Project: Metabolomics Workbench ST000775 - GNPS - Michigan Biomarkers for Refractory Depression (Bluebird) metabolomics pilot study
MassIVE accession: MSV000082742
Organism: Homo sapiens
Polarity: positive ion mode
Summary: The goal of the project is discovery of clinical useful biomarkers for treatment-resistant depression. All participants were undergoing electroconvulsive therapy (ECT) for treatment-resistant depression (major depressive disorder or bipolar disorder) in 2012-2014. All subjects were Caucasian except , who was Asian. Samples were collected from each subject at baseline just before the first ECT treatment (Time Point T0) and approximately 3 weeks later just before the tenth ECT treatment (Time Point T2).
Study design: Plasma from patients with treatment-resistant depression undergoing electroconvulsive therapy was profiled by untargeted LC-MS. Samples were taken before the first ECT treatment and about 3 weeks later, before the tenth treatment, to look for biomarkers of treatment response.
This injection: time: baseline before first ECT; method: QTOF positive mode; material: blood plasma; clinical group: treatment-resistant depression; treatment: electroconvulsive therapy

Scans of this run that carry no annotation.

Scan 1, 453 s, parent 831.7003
184.074  313
773.650  452
831.691  999

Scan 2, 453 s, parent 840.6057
184.073  999
185.077  67
764.641  76
782.568  819
837.950  53

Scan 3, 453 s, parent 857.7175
184.074  158
798.636  31
799.656  999

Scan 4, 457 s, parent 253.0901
59.064  450
116.969  725
134.980  70
195.038  999
253.091  113

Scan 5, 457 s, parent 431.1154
116.969  162
134.978  36
152.991  32
195.036  759
237.084  999
431.115  74

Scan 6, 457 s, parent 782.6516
184.073  999
262.256  170
509.388  43
526.320  45
577.521  62
584.573  78
599.488  53
599.515  91
602.587  296
620.589  69
641.579  78
723.490  203
723.553  54
764.640  772
765.648  40

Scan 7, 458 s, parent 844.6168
184.075  108
785.544  59
786.601  999

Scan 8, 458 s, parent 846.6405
184.074  164
787.563  100
788.616  969
846.641  999

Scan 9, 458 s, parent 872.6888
184.074  172
813.578  33
814.633  999

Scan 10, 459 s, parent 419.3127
71.088  17
86.099  24
118.915  37
127.152  23
136.933  30
149.024  112
162.949  174
184.071  26
195.033  24
222.030  55
225.162  26
250.252  22
262.232  17
262.246  11
262.262  38
262.273  11
275.169  51
293.161  35
293.180  35
299.024  12
314.966  18
314.990  177
384.299  47
384.323  13
392.322  20
402.349  28
410.310  237
419.314  999

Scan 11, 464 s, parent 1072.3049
221.081  6
223.067  8
266.990  8
267.009  9
281.050  44
297.074  13
299.058  7
341.020  34
355.071  168
369.124  5
371.103  151
429.090  86
445.118  105
503.105  19
503.121  28
519.133  23
519.164  7
577.114  9
630.611  11
664.458  6
799.173  11
877.761  7
1037.254  38
1037.294  62
1072.306  999

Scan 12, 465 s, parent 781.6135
184.070  46
307.300  38
389.309  940
390.308  999
392.291  403
393.302  343
512.311  46
513.327  56
598.497  114
640.581  748
722.447  47
722.512  90
763.593  83

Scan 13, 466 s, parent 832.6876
184.073  136
612.611  59
630.621  61
774.636  999
803.121  40

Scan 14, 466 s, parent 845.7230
184.074  204
787.669  999
845.720  144

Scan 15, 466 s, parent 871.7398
184.074  188
813.683  999
871.738  121

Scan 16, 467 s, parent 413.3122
86.098  33
104.109  24
146.878  35
148.891  68
162.947  241
184.069  34
222.022  69
232.246  37
232.982  715
240.032  32
250.990  148
264.267  126
281.197  34
293.005  790
293.028  84
311.014  152
319.190  24
353.027  42
353.049  44
353.070  32
378.304  40
404.308  198
413.313  999

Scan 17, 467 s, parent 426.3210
60.081  6
86.095  11
91.056  5
104.107  7
118.922  26
136.931  22
162.946  147
180.957  19
184.077  21
222.020  44
240.031  13
264.269  138
274.288  5
285.684  8
294.187  9
307.206  18
331.954  6
374.392  6
382.192  6
387.784  6
404.315  11
417.318  151
417.807  11
426.318  999

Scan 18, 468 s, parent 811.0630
184.073  254
626.583  207
627.586  571
628.593  63
750.571  129
750.601  51
751.576  999
752.580  111
776.578  31
787.654  38
787.688  75

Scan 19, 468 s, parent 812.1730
184.074  911
185.076  65
626.583  110
627.578  89
628.593  100
629.541  34
652.599  121
653.606  85
750.583  231
751.585  210
752.582  159
753.590  57
776.589  212
777.592  139
787.668  581
788.674  633
789.675  78
809.643  999
810.655  761
812.167  300

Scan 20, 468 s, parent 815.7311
184.074  999
185.077  361
186.078  136
797.678  83
813.072  59

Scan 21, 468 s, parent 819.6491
184.074  670
185.079  49
390.380  44
586.582  36
586.602  67
604.607  102
612.611  180
630.622  115
636.626  107
760.572  47
760.620  266
761.590  999
766.576  44
790.113  211
792.552  58
815.686  53
817.009  47

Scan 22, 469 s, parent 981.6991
184.073  151
787.667  999
981.693  230

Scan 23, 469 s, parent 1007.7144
184.073  137
813.682  999
1007.712  192

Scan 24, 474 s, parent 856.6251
184.074  282
385.275  386
472.355  258
715.608  173
761.506  42
773.548  32
794.545  39
796.527  46
797.617  52
798.639  999
835.661  52

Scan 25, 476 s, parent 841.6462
184.073  850
185.077  163
186.080  41
652.595  37
782.533  30
782.576  116
783.574  999
787.617  46
823.681  66
824.655  33
835.660  115
836.682  73
838.997  38

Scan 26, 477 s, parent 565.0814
116.969  39
195.036  295
310.997  46
329.008  144
353.040  36
371.054  999
565.081  67

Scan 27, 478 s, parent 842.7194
59.062  93
184.073  878
185.078  39
604.600  186
652.583  46
652.615  107
680.637  40
680.669  66
766.653  434
776.590  110
783.587  59
784.582  999
784.633  88
784.665  48
784.696  50
790.622  50
813.703  43
824.701  99
835.660  282
835.703  85
836.650  67
840.006  77

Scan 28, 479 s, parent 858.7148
184.074  128
717.620  43
800.653  999

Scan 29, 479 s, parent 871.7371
184.074  178
813.687  999
871.735  173

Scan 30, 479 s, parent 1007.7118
184.074  126
813.686  999
1007.716  226

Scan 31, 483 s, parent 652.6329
59.062  151
85.106  8
236.232  13
263.233  7
268.258  7
337.268  87
353.275  16
355.287  92
355.323  41
355.345  12
409.330  17
435.348  13
463.360  32
463.385  69
491.402  14
519.427  15
547.486  10
576.564  23
616.611  43
617.519  16
617.535  56
617.588  24
634.608  189
634.643  19
634.686  11
652.634  999

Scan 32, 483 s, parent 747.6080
153.059  22
184.073  164
185.081  42
185.098  14
195.039  39
313.294  28
314.288  19
339.290  77
339.316  26
420.327  65
542.331  25
579.545  93
606.545  91
606.617  95
617.503  136
715.299  38
717.577  410
717.612  133
718.066  64
718.084  208
747.616  999

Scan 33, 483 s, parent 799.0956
184.074  240
217.018  674
393.039  44
411.047  999
587.044  56
587.071  36
605.074  370
617.499  43

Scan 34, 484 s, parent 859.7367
184.074  194
801.685  999
859.732  250

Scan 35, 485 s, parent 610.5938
59.062  175
195.033  21
263.232  37
264.270  31
283.277  26
311.260  67
311.303  40
313.261  40
313.275  47
313.287  40
326.327  27
337.273  28
339.312  42
355.077  43
369.343  58
370.351  102
371.373  44
429.373  16
539.518  53
575.482  109
575.505  307
575.532  46
575.557  55
577.497  37
610.590  999

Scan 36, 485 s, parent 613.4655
313.275  344
314.279  340
339.291  318
340.295  402
577.519  51
578.522  999
596.534  96

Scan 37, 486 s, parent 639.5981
339.290  646
340.294  725
604.538  999
622.547  123

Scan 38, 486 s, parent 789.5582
116.968  57
184.074  329
185.078  47
195.037  999
789.555  160

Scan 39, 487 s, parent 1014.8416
184.082  95
394.332  46
429.383  97
430.388  483
446.366  98
503.439  105
626.591  233
717.572  999
717.606  187
718.113  468
820.623  934
820.684  267
820.716  200
915.624  70
952.648  360

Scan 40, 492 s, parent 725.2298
59.063  128
195.037  41
232.987  22
426.997  120
427.020  197
445.009  31
542.485  45
555.066  23
603.020  170
620.993  28
621.041  513
643.531  207
665.009  74
666.483  100
722.599  17
725.232  999

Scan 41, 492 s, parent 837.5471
217.017  70
643.528  305
654.617  468
778.608  999
837.540  59

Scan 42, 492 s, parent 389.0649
116.969  291
134.980  45
195.037  999
371.056  189
389.068  50

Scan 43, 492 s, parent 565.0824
116.969  31
195.036  252
310.997  50
329.008  104
371.055  999
565.080  89

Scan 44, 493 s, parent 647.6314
262.255  131
263.258  110
264.267  74
265.272  57
611.597  90
629.608  999

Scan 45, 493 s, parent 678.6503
59.062  179
261.215  17
291.237  18
369.356  52
379.278  73
379.294  98
381.298  114
383.318  61
435.358  75
517.421  12
575.027  19
579.584  25
580.507  12
580.540  103
580.570  28
584.629  56
601.493  47
601.525  61
602.580  25
602.615  25
620.597  32
643.521  26
643.618  13
661.513  27
661.532  63
661.581  40
676.468  40
678.652  999

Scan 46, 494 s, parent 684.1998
207.037  27
221.072  10
221.085  19
221.121  14
266.998  57
281.049  86
295.109  30
341.017  196
355.074  105
359.035  51
371.108  45
400.998  28
429.088  299
649.622  12
684.210  999

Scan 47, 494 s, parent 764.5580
184.073  86
465.350  42
467.373  72
491.378  81
575.513  45
579.539  999
764.559  555

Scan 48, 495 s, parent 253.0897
59.063  418
116.968  707
134.979  57
195.036  999
253.089  107

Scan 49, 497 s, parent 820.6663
184.073  501
185.077  136
186.079  172
187.082  64
637.643  41
654.623  32
761.550  61
761.621  49
761.664  77
762.594  999
779.611  32
791.122  31
802.675  134
802.711  91
803.690  77
815.697  70
816.691  72

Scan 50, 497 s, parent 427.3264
67.056  8
86.098  7
93.072  7
121.099  7
136.933  11
162.947  107
166.064  7
180.958  27
184.076  26
222.021  39
232.988  11
233.011  8
240.023  9
240.035  8
264.269  93
295.209  11
308.217  23
322.216  8
344.980  21
344.996  24
388.800  17
392.391  11
400.201  9
406.336  23
409.330  9
418.324  207
418.828  9
427.329  999

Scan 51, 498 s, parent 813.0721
124.999  30
184.074  999
264.268  52
628.536  37
632.649  35
779.616  33
787.630  42
788.599  39
788.691  31
794.704  54
795.682  67
809.600  62
809.639  38
810.607  54
810.660  91
